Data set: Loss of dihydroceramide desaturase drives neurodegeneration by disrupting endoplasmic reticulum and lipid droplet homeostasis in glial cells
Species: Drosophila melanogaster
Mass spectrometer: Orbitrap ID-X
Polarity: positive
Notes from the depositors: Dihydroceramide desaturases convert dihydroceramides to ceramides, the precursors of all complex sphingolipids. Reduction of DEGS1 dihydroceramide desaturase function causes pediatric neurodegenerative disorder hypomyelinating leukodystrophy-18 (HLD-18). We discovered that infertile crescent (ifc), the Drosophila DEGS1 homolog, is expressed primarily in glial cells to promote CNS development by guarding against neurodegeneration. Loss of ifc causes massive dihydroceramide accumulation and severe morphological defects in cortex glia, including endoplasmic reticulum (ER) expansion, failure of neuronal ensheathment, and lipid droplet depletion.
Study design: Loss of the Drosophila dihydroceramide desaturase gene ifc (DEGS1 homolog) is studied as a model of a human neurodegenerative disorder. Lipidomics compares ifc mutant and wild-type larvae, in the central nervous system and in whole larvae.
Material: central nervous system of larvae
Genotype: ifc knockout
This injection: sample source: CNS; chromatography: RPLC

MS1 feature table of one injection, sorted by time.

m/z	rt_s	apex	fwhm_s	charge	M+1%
1116.719	601	4.5e4	6	-	-
1122.735	601	4.4e4	13	-	-
557.443	602	2.0e5	5	2	75
210.134	602	1.3e5	12	-	-
768.651	602	9.9e4	9	-	-
397.271	602	9.3e4	9	1	21
736.597	602	7.0e4	5	2	121
746.595	602	2.9e5	8	-	-
376.342	602	2.3e5	6	1	26
749.598	602	1.7e5	8	1	18
741.640	602	1.5e5	8	-	-
704.863	602	1.4e5	6	-	-
902.809	602	1.1e5	9	-	-
402.339	602	6.4e4	8	1	26
749.190	602	5.1e4	7	1	29
390.882	603	2.8e5	9	1	4
726.845	603	2.7e5	9	1	6
801.576	603	2.5e5	8	-	-
931.534	603	2.0e5	8	1	45
742.810	603	1.4e5	6	-	-
764.792	603	1.1e5	10	-	-
427.290	603	8.2e4	8	1	22
940.756	603	7.3e4	8	-	-
198.953	603	7.0e4	102	-	-
557.249	603	7.0e4	11	1	39
431.909	603	6.7e4	8	-	-
918.774	603	6.2e4	5	-	-
818.566	603	5.6e4	7	-	-
550.869	603	5.3e4	6	1	12
962.738	603	5.1e4	15	-	-
374.905	603	4.6e4	8	-	-
460.258	603	4.1e4	10	1	25
681.495	603	1.1e5	7	2	69
781.576	603	5.2e4	8	-	-
274.274	605	4.9e4	19	-	-
771.653	605	4.2e4	9	-	-
787.658	605	1.3e5	9	-	-
786.662	605	4.0e4	9	-	-
511.255	605	4.6e4	13	1	30
622.444	606	9.7e4	8	-	-
953.516	606	5.7e4	12	1	53
788.678	607	2.9e5	5	1	52
601.225	607	8.4e4	6	-	-
787.682	607	7.9e4	5	-	-
793.154	607	4.7e4	8	1	27
659.481	608	2.5e5	5	2	64
595.208	608	1.3e5	15	-	-
769.671	608	9.1e4	5	-	-
772.674	608	5.4e4	5	-	-
1300.928	608	5.3e4	5	1	70
815.136	608	4.2e4	7	-	-
460.269	609	7.9e4	6	-	-
1086.729	610	2.1e5	6	1	58
530.348	610	8.4e4	6	1	34
552.382	611	9.6e4	5	2	63
1088.736	611	4.5e4	6	-	-
1256.902	613	6.9e4	6	1	67
638.472	614	8.2e4	6	-	-
368.425	617	4.3e4	32	-	-
615.455	619	2.9e5	6	2	64
1212.876	619	6.9e4	7	1	71
496.376	619	4.9e4	7	1	36
1042.703	622	1.9e5	5	1	60
530.369	622	4.6e4	5	2	58
1168.850	624	8.9e4	7	1	73
255.945	630	1.3e5	204	-	-
571.429	631	3.0e5	6	2	68
1124.823	631	1.1e5	5	1	67
998.677	634	1.5e5	7	1	64
406.855	634	4.7e4	20	-	-
225.207	636	6.4e4	16	1	13
549.416	636	2.4e5	6	2	67
1080.797	636	1.7e5	4	1	61
792.791	636	8.8e4	142	-	-
202.925	636	3.9e4	224	-	-
655.206	640	6.5e4	6	1	40
371.101	642	5.3e4	6	-	-
527.403	642	2.1e5	6	2	65
1036.771	642	1.9e5	5	1	48
271.917	644	4.6e4	24	-	-
954.651	646	1.3e5	6	1	59
434.846	646	1.2e5	221	-	-
830.738	646	4.2e4	147	-	-
992.745	648	2.0e5	6	1	57
505.390	648	1.4e5	6	2	68
632.792	649	7.8e4	175	-	-
483.377	655	6.7e4	6	2	49
362.298	655	1.2e5	9	2	46
723.588	656	2.7e5	9	1	43
948.719	656	1.8e5	6	1	54
759.565	656	5.0e4	8	1	52
910.625	657	1.3e5	5	1	55
904.693	662	2.1e5	6	1	52
814.773	664	5.8e4	161	-	-
458.420	664	4.3e4	7	-	-
860.667	669	2.3e5	6	1	50
866.599	671	8.4e4	7	1	53
816.641	677	2.2e5	5	1	58
616.827	677	1.5e5	206	1	4
638.809	677	9.5e4	206	-	-
780.481	681	1.9e5	6	1	55
253.239	684	4.6e4	19	-	-
772.614	685	1.9e5	6	1	40
822.573	685	6.0e4	8	1	48
616.478	688	1.4e5	6	1	39
588.447	688	9.4e4	6	1	35
658.525	688	7.9e4	6	1	43
672.541	688	5.5e4	6	1	41
225.207	691	8.0e4	24	1	15
568.427	691	9.9e4	6	1	49
728.588	692	1.6e5	6	1	35
836.755	692	4.1e4	159	-	-
826.583	698	4.7e4	5	1	61
784.536	699	4.7e4	5	1	56
512.467	699	7.6e4	7	1	34
756.505	699	4.7e4	5	1	53
568.192	701	1.5e5	5	1	40
978.666	701	1.1e5	5	1	62
950.635	701	2.3e5	5	1	66
684.562	702	1.3e5	5	1	41
568.427	702	7.0e4	7	1	45
676.756	706	4.1e4	197	-	-
788.552	707	7.2e4	6	1	51
362.298	708	6.3e4	7	-	-
816.583	709	6.0e4	6	1	52
585.456	709	5.3e4	6	-	-
654.774	710	5.5e4	171	-	-
723.588	711	2.6e5	8	1	46
584.452	711	1.5e5	7	-	-
640.536	711	1.0e5	6	1	34
530.348	711	6.2e4	10	-	-
978.666	713	9.1e4	4	1	53
950.635	713	4.8e4	5	1	66
665.348	715	1.4e5	5	1	34
679.364	715	1.2e5	5	1	40
643.293	715	1.1e5	5	1	45
571.472	716	6.5e4	6	-	-
831.502	716	6.9e4	6	1	75
282.906	716	5.8e4	235	-	-
277.927	716	5.7e4	202	-	-
736.447	716	5.5e4	5	1	26
876.560	716	5.0e4	7	1	66
731.395	716	4.9e4	6	1	66
1328.718	716	4.7e4	5	1	82
853.484	716	6.8e4	6	1	47
406.855	721	4.3e4	12	-	-
596.510	721	6.1e4	7	1	39
271.917	723	6.1e4	5	-	-
778.463	726	4.0e4	7	1	60
676.491	729	1.3e5	15	1	42
781.486	739	4.0e4	6	1	51
440.863	740	2.3e5	229	-	-
798.513	740	1.0e5	6	1	47
874.544	740	5.6e4	6	1	53
521.456	740	4.3e4	6	1	39
623.240	741	4.1e4	6	-	-
804.479	750	4.5e4	5	1	41
607.481	751	2.1e5	6	1	37
706.465	751	5.5e4	8	1	40
676.491	755	7.2e4	9	1	41
702.507	757	2.5e5	7	1	47
829.484	758	1.8e5	7	-	-
547.472	758	2.1e5	7	1	36
808.505	758	8.4e4	7	-	-
729.224	759	1.5e5	6	1	63
852.560	759	1.3e5	7	1	51
830.487	759	7.7e4	6	1	31
1005.447	759	4.6e4	6	1	50
807.502	760	1.9e5	7	-	-
851.466	760	5.9e4	6	-	-
1027.429	760	4.0e4	6	1	54
253.239	760	6.7e4	11	-	-
722.500	764	7.2e4	5	1	47
634.444	764	3.9e4	14	1	36
225.207	764	8.8e4	23	1	15
764.546	764	7.0e4	5	1	57
694.468	764	6.2e4	5	1	58
754.463	770	5.9e4	6	1	39
456.828	771	6.4e4	223	-	-
660.791	775	5.4e4	203	-	-
833.517	782	1.9e5	6	1	44
878.575	782	1.4e5	7	1	51
955.569	782	1.2e5	5	1	63
856.503	782	9.6e4	6	1	25
939.595	782	9.2e4	5	1	60
690.507	782	7.9e4	8	1	38
877.481	782	7.4e4	6	1	34
961.651	782	7.4e4	5	-	-
1004.718	782	6.6e4	5	1	62
1053.444	782	4.2e4	6	1	43
503.377	782	2.6e5	5	1	25
590.481	782	1.8e5	5	1	38
573.488	782	1.7e5	7	1	37
548.434	782	1.4e5	6	1	34
604.497	782	1.1e5	5	1	43
1031.463	782	4.5e4	7	1	57
855.499	783	1.8e5	7	-	-
503.887	785	2.0e5	8	2	59
1006.766	785	1.2e5	7	1	67
660.460	785	6.0e4	6	1	44
